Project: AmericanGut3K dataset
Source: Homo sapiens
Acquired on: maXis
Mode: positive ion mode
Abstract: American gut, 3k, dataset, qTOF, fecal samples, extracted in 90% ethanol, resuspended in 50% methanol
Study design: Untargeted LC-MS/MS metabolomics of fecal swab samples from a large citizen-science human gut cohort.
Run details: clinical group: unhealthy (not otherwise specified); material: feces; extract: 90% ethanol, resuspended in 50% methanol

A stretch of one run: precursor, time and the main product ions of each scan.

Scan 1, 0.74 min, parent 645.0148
strong (>30%): 645.0209 237.1999 643.2278 514.9113 643.0021 455.7933 83.0211 407.0979 342.9573 244.9657 323.2476 516.0633 80.9464 338.8808 432.8086 567.1255 347.0285 351.1167

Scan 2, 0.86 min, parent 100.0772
strong (>30%): 100.0765
medium (5-30%): 97.0320

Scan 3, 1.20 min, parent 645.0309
strong (>30%): 645.0213 595.0472 477.9800 339.7457 470.9648 496.8015 524.8412 370.9566
medium (5-30%): 562.0137 611.9020 536.7854 605.1272 587.8607 625.9122 564.9186 630.7482 486.9744

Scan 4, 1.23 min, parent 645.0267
strong (>30%): 516.7867 361.9223 429.1010 463.0359 274.1800 359.2058 445.4138 194.0527 641.4927 524.9429 510.7756 511.9850 341.8823 507.1771 517.0645 536.9687

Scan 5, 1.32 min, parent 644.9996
strong (>30%): 359.0345 453.3999 504.7811 536.6826 264.9443 625.8253 416.9656 498.6821 541.9220 268.0268 456.8524 460.1110 642.5680 603.0322

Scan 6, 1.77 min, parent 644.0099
strong (>30%): 644.0062
medium (5-30%): 640.9993 414.9702 622.0399 394.9049 622.9849 387.1062 396.7975 558.6597 597.8801 382.9973 319.1511 583.7764 170.9003 625.8575 243.0203 270.1446 551.7879

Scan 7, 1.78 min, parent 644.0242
strong (>30%): 640.9969 495.7041 458.9874 400.0309 468.8778 462.4341 474.8109 421.1591 439.9687 602.0253 301.2072 559.7128 526.8784 565.7896 572.9695 599.1237 351.9620 570.0398

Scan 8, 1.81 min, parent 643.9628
strong (>30%): 641.0004 208.8948 322.8470 621.5537 311.9459 307.0550 466.7229 603.1119 315.9394 286.9497 564.8225 471.1049 256.8748 375.9871 475.0021 492.9545 563.0635 602.0126

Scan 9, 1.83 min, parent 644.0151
strong (>30%): 644.0145
medium (5-30%): 602.0185 259.0671 175.0363 640.9920 350.8991 535.9781 540.8051 460.4600 378.9624 406.9905 435.9735 186.9238 505.0607 621.2148 472.9866 566.9923 168.9696

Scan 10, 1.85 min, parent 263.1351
strong (>30%): 261.1312
medium (5-30%): 263.1337
weak (<5%): 220.8678 179.0418 190.1146 195.7981 241.0502 261.0549 187.9816 165.0054 134.9396

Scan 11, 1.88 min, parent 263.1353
strong (>30%): 261.1305
medium (5-30%): 263.1354
weak (<5%): 210.8957 149.0424 157.1264

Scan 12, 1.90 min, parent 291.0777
strong (>30%): 289.0888 291.0749
medium (5-30%): 234.8832 133.0165 231.0776 227.2086 242.0153 265.0888 289.1808 234.9382 80.9521 268.0461 154.9719 186.0928 185.0693 248.9772 145.0175 195.0523

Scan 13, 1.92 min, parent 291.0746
strong (>30%): 289.0869
medium (5-30%): 291.0768 222.8889 177.0416 257.9846 242.9873 205.0229 247.0807 233.1907 187.0284 213.1785 215.0271 268.9622 195.0550 231.0881 182.0113 233.0884 192.8923

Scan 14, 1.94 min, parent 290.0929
strong (>30%): 133.0165 218.0151 191.1703 141.0888 129.0977 269.1139 282.0097 288.1529 240.0804 231.0847 288.1983

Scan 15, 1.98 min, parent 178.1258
strong (>30%): 178.1219
medium (5-30%): 119.0494 148.0577 118.9195 175.9783 141.0508 147.0794 160.0270 139.0159 150.0182 154.0770 160.0738
weak (<5%): 148.0777

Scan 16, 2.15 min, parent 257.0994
strong (>30%): 257.0992
medium (5-30%): 239.1478 122.0651 219.2110 220.9705
weak (<5%): 86.0956 228.1012 133.0819

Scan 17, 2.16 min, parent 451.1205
strong (>30%): 451.1246
medium (5-30%): 331.1736 192.9136 198.9475 435.1407 298.9373 442.1127 289.9839 95.0862 283.1025 316.1835 131.0075 265.0945
weak (<5%): 449.1435

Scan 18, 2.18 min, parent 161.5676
strong (>30%): 139.0517 148.0564 126.0430 113.0363
medium (5-30%): 139.9816 117.0699 140.0558 122.0402 149.0094 126.9624 84.9570 143.9635 144.9903

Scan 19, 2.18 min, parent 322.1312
strong (>30%): 320.1376
medium (5-30%): 262.1376 322.1313 303.1371 205.0343 145.0175 161.0656 268.8621 256.0193 236.9500 258.9850 302.2828 277.0710
weak (<5%): 225.0673 303.2282 188.9217

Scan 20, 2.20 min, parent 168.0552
strong (>30%): 168.0540 139.0522 84.9594
medium (5-30%): 126.0457 133.0270 148.0609 130.0339 146.0406 156.0108 116.9677 124.0952 136.0516 133.9813
weak (<5%): 113.0355 138.9655 162.9827 143.9923 150.9885

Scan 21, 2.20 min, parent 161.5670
strong (>30%): 139.0527 148.0564 126.0439
medium (5-30%): 113.0355 135.0522 127.0474 119.0028 100.0247 140.0524 117.9753 74.9384 104.0320 114.0132 91.0228 98.9542 145.0164

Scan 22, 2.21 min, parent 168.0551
strong (>30%): 168.0551
medium (5-30%): 126.0421 148.0581 139.0513 155.0472 133.0143 143.9946 84.9588
weak (<5%): 100.9929 102.9717 125.9838 117.0427 142.0549 150.9860 151.0954 137.0123 163.0253

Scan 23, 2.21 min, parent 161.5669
strong (>30%): 139.0538 126.0444 148.0577
medium (5-30%): 100.9934 117.0388 140.0457 145.0175 147.0498 139.9688 142.9760

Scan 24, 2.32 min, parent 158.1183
strong (>30%): 158.1189
medium (5-30%): 125.0027 97.0648 124.9909 116.0929 132.0302 106.9936 83.0523
weak (<5%): 135.9430 98.9736 112.0051

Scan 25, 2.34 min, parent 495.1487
strong (>30%): 495.1482
medium (5-30%): 375.2032
weak (<5%): 280.9097 125.0009 192.0699 404.1889 178.9600 493.2002 332.3628 459.2975 169.0278 455.9173 138.0423 148.1066 331.1755 363.0715 435.2767 358.2560

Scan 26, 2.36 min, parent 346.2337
strong (>30%): 327.2016 133.0857 89.0598
medium (5-30%): 328.2047 177.1118 344.2278 329.2054
weak (<5%): 221.1374 283.1749 134.0891 239.1496 90.0638

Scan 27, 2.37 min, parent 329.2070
strong (>30%): 133.0858 89.0598 327.2008 177.1123
medium (5-30%): 283.1761 239.1468 134.0891 221.1387
weak (<5%): 90.0633 178.1148 329.2063 284.1768 87.0444 107.0707 195.1232 265.1611

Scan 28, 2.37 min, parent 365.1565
strong (>30%): 363.1617 365.1587
medium (5-30%): 305.1577 251.0834
weak (<5%): 183.0786 322.1387 282.0194 162.9684 231.1007 308.9176 363.2263 207.0598 321.1159 296.9658 132.0817 306.1604 277.8891 321.0598

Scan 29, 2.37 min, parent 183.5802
strong (>30%): 161.0651
medium (5-30%): 145.0215 139.0525 181.0392 126.0436 152.0671 159.9659 136.9913 159.0407 146.0220 148.0618 127.0476 124.9911 149.9813 181.0094
weak (<5%): 89.0602 113.9646 118.9992

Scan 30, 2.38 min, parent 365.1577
strong (>30%): 363.1629
medium (5-30%): 365.1578 305.1562
weak (<5%): 306.1630

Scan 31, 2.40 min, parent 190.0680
strong (>30%): 190.0686 161.0659
medium (5-30%): 168.0559 178.9909 166.0557 141.0741 138.0552 126.0434 167.9715 180.9923 131.0838 171.1093 183.1020
weak (<5%): 144.0398 145.0192 115.0048

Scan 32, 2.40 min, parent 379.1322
strong (>30%): 379.1342 377.1407
medium (5-30%): 319.1364 277.0956 207.0565 145.0180 320.1347 234.0760 177.0417 251.0775 233.0738 159.0293 377.0886 337.2220 338.3936 260.1475 325.1277 377.0615

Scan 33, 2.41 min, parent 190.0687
strong (>30%): 190.0681
medium (5-30%): 139.0489 161.0671 126.0433 177.0427 145.0238 119.0875 148.0634 109.1001 123.0796
weak (<5%): 120.9557 142.9655

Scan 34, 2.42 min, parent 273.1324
strong (>30%): 273.1304
medium (5-30%): 150.0992 167.0034 192.9160 186.9209 253.0371
weak (<5%): 184.9833 138.0549 76.9285 236.9126 172.9512 230.9847

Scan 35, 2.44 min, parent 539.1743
strong (>30%): 539.1741
medium (5-30%): 419.2233 437.2332 439.2327
weak (<5%): 133.0643 529.1954 536.2487 204.1361 524.1650 197.0938 501.0692 254.8305 363.2160 278.8859 327.0648 341.2411 479.0973 316.0727

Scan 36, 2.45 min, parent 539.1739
strong (>30%): 539.1774
medium (5-30%): 419.2258
weak (<5%): 152.1360 437.2442 283.1118 420.2301 133.0885 239.0857 224.9652 442.1845 459.2026 435.0750 82.9468 306.1637 353.1688 337.0958 203.0292 419.0730

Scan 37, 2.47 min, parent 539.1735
strong (>30%): 539.1746
medium (5-30%): 419.2222 523.2473 349.1901 536.2833 109.0295 395.4305 363.0605 495.1100 115.0547 459.2746 535.9697 347.0070 408.8148 340.1754 459.1925 522.2455 253.0999

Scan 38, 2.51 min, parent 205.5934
strong (>30%): 183.0799 161.0636 163.0274
medium (5-30%): 139.0523 181.0404 189.0424 126.0454 148.0591 156.0183 165.1251 182.9554 185.0739 140.0622 191.0170 171.9857 184.0831
weak (<5%): 121.0663 164.0312

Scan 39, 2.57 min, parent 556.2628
strong (>30%): 476.3090 459.2834
medium (5-30%): 553.2451 477.1880 481.2552 269.0889 471.1892 539.2415 89.0584 476.2601 478.3030 492.2872 353.1282 461.0960 177.1126 257.9622 347.1853 302.0476

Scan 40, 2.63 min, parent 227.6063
strong (>30%): 205.0915 183.0791 207.0537 161.0669 163.0275
medium (5-30%): 126.0444 181.0387 206.0969 139.0501 145.0190 189.0442 148.0566 127.0085 152.0599 225.0636 89.0579 178.1984 190.0479

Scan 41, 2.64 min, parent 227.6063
strong (>30%): 205.0901 183.0785 161.0655
medium (5-30%): 163.0285 207.0534 145.0167 205.0396 143.0037 177.0444 189.0439 139.0476 225.0686 196.0869 185.0813 222.9188
weak (<5%): 181.0375 210.1090 152.0571

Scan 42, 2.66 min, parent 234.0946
strong (>30%): 234.0950
medium (5-30%): 183.0770 161.0644 205.0908 139.0530 213.0770 203.0197 147.0417 116.0707 132.0447 196.0870 207.0906 124.9929 204.0353 132.9624 207.0552 148.0545
weak (<5%): 117.9714

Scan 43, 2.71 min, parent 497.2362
strong (>30%): 497.2371 495.2418
medium (5-30%): 451.2166
weak (<5%): 495.1791 246.9855 303.0299 461.2493 130.9971 238.9474 495.5730 347.1395 423.1282 469.2990 261.1265 452.1545 418.1126 233.1565 439.8332

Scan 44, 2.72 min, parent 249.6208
strong (>30%): 227.1041 205.0907 161.0661 183.0816 163.0291
medium (5-30%): 207.0548 174.0756 233.0646 145.0173 181.0385 139.0542 218.1009 228.1131 208.0536 107.0835 163.0644 182.0657
weak (<5%): 189.0422

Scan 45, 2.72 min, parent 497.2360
strong (>30%): 497.2367 495.2419
weak (<5%): 207.0590 314.0326 354.9294 415.1627 454.1549 130.0773 408.1888 183.1137 394.2440 495.0866 152.9725 284.6988 348.8526 363.1544 435.0372 455.7968

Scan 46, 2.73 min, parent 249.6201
strong (>30%): 227.1043 233.0728 207.0545 205.0912
medium (5-30%): 183.0777 145.0187 163.0282 189.0452 139.0502 196.0892 161.0646 225.0678 181.0384 174.0720 228.1056 218.0988 234.0790 148.0553

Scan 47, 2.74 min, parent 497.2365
strong (>30%): 495.2416 497.2381
medium (5-30%): 437.2362
weak (<5%): 438.2409

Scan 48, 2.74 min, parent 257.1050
strong (>30%): 183.0783 138.0317 251.0809 161.0533 178.9990 203.0588 147.0376 160.0424 168.0529 214.9234 239.1529 151.9833 133.0152 152.0584 203.0000 183.0491
medium (5-30%): 191.0601 202.1089

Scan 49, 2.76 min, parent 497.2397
strong (>30%): 495.2406
medium (5-30%): 437.2362 497.2412
weak (<5%): 438.2410

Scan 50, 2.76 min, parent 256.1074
strong (>30%): 256.1067
medium (5-30%): 227.1055 161.0658 183.0793 205.0879 196.0893 139.0540 159.0798 251.0794 108.0345 160.0441 168.0517
weak (<5%): 123.0411 195.0581 133.0195 133.0845 153.8246 204.0773

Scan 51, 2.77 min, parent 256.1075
strong (>30%): 256.1063
medium (5-30%): 227.1030 205.0871 161.0634 183.0751 139.0507 181.0655 159.0788 163.0103 225.0913 207.0844 160.0496 174.0715 243.0719 155.1841 117.0694 89.0575 120.0692

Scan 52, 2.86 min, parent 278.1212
strong (>30%): 278.1224 146.0398
medium (5-30%): 183.0736 227.1045 161.0657 126.0430 175.0616 249.1187 181.0668 156.0472 159.0488 205.1235 148.9986 249.0451 168.0561 240.1060 174.0781 209.1127

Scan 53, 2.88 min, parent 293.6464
strong (>30%): 271.1320 251.0798 277.0995 207.0558
medium (5-30%): 249.1150 233.0703 161.0665 145.0166 89.0590 163.0305 174.0741 181.0430 262.1242 183.0783 189.0421 227.1024 240.1130 272.1357

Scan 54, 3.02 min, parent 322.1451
strong (>30%): 322.1453
medium (5-30%): 207.0536 183.0731 191.0936 89.0626 131.0715 138.0280 163.0238 267.9258 133.0890 196.0840 163.0807 227.0856 103.0717 159.0448 166.0831 181.0365 181.0649

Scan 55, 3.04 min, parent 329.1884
strong (>30%): 89.0593 133.0855 144.0778 166.0921 177.1130
medium (5-30%): 210.1175 188.1042 221.1403 175.0965 90.0625 134.0880 261.1221 155.0472
weak (<5%): 135.0994 124.0810 167.0974 309.1898 193.0640

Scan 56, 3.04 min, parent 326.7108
strong (>30%): 89.0596 133.0858 177.1120
medium (5-30%): 221.1398 155.0992 166.0919 124.0810 144.0778 80.0561 199.1233 146.0950 87.0417 265.1666 318.1937 102.0681 134.0900
weak (<5%): 296.1897 175.0930

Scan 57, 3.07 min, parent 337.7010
strong (>30%): 89.0594 144.0784 166.0892 329.1901 188.1055 133.0851
medium (5-30%): 240.1130 177.1099 251.0795 210.1149 163.0336 329.6891 277.0999 175.0967 90.0633 315.1571 233.0672 321.1134

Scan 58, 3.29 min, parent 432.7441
strong (>30%): 133.0854 89.0594 210.1197 103.0401 413.2400 424.2363
medium (5-30%): 175.0968 232.1325 261.1572 309.1877 305.1530 166.0893 243.1540 239.1135 102.0670 155.1006 104.0239 177.1081

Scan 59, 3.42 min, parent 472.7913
strong (>30%): 133.0852 89.0600 155.0980
medium (5-30%): 177.1121 199.1247 221.1339 87.0451 146.0925 124.0817 113.0574 131.0712 243.1548 179.1346 235.1230 80.0537 102.0689 150.1207 457.2601

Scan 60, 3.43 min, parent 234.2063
strong (>30%): 234.2084 186.1866
weak (<5%): 204.9352 213.0932 105.0723 122.0802 217.0840 99.9870 137.0331 173.0603 95.0852 147.1230 154.1586 177.0571 117.0714 232.2561

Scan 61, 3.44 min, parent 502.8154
strong (>30%): 133.0856 89.0593 177.1122
medium (5-30%): 221.1389 243.1493 199.1254 166.0911 265.1699 131.0700 102.0658 134.0898 494.3050 80.0550 188.1033 155.0994 90.0633 210.1198 87.0458

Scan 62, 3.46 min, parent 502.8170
strong (>30%): 133.0869 89.0601 177.1116
medium (5-30%): 221.1386 243.1552 124.0822 199.1251 103.0410 155.1014 494.3025 265.1661 80.0544 175.0982 327.2004 188.1039 254.1426 274.1776 212.1375

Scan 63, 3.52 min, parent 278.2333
strong (>30%): 278.2341
medium (5-30%): 186.1867 230.2092
weak (<5%): 104.0692 166.1196 237.1218 192.0596 187.1884 197.0639 88.0735 222.8462 257.1481 220.9737 132.1012 148.8941 245.0007 272.9051 116.9998

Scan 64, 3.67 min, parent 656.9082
strong (>30%): 133.0856 89.0605 177.1131 87.0452 656.9034 655.3511 221.1374
medium (5-30%): 243.1488 188.1037 265.1628 90.0647 124.0810 648.8940 103.0427 166.0875 648.3862 254.1458 309.1899

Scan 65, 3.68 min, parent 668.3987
strong (>30%): 665.4249 665.9213 133.0853 89.0595 668.3994 177.1119 656.9049
medium (5-30%): 657.4104 659.3795 221.1384 666.4235 144.0781 659.8911 87.0453 657.9115 353.2182 193.0497 648.3979

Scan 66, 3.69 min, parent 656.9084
strong (>30%): 133.0873 89.0587 656.9074
medium (5-30%): 177.1104 221.1399 199.1271 243.1531 175.0908 254.1484 232.1294 239.1451 327.2027 655.3301 87.0416 210.1176 274.1740 265.1601 155.1041

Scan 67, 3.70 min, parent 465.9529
strong (>30%): 133.0852 89.0594 177.1129 166.0918 221.1391
medium (5-30%): 144.0778 210.1178 199.1263 155.0993 254.1452 152.0614 188.1052 276.1562 80.0526 243.1570 265.1642 463.2768 208.1327

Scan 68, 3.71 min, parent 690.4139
strong (>30%): 133.0868 89.0607 687.9352 687.4377 678.9206 690.4179 679.4257 177.1135 688.4407
medium (5-30%): 681.3989 221.1364 681.9068 144.0779 175.0976 295.6977 117.0915 199.1243 87.0425

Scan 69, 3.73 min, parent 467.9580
strong (>30%): 133.0868 89.0590 215.1270 177.1120 221.1372
medium (5-30%): 435.2589 243.1504 80.0545 155.1010 102.0678 124.0820 216.1301 188.1037 87.0455 146.0932 144.0773 232.1340 164.1046

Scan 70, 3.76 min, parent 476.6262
strong (>30%): 133.0853 89.0593 177.1120 221.1377
medium (5-30%): 155.0990 124.0805 146.0952 102.0670 164.1010 199.1266 90.0645 80.0549 246.1628 175.0990 87.0412 309.1945 134.0860 474.2376

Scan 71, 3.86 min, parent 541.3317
strong (>30%): 133.0850 89.0591 215.1293 177.1133 124.0824 166.0883
medium (5-30%): 199.1262 523.3125 168.1031 155.1005 221.1403 102.0679 265.1617 87.0450 232.1306 371.2393 353.2145 216.1313

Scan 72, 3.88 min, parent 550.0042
strong (>30%): 133.0850 89.0577 155.0995 177.1113 221.1382 199.1266
medium (5-30%): 146.0942 102.0688 124.0808 175.0974 265.1646 117.0885 80.0538 168.1090 397.2378 161.1149 243.1528 113.0576

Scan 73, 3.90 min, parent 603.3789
strong (>30%): 215.1286
medium (5-30%): 133.0868 585.3484 567.3356 177.1110 216.1302 603.3858 259.1534 89.0591 303.1795 166.0856 221.1345 197.1239 107.0685 199.1279 586.3547 347.2154 594.3383

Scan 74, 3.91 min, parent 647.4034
strong (>30%): 215.1281
medium (5-30%): 647.4009 259.1541 303.1837 133.0851 629.3759 89.0598 216.1329 630.3687 611.3644 260.1571 177.1149 241.1410 347.2069 197.1148
weak (<5%): 391.2354 612.3734 631.3800
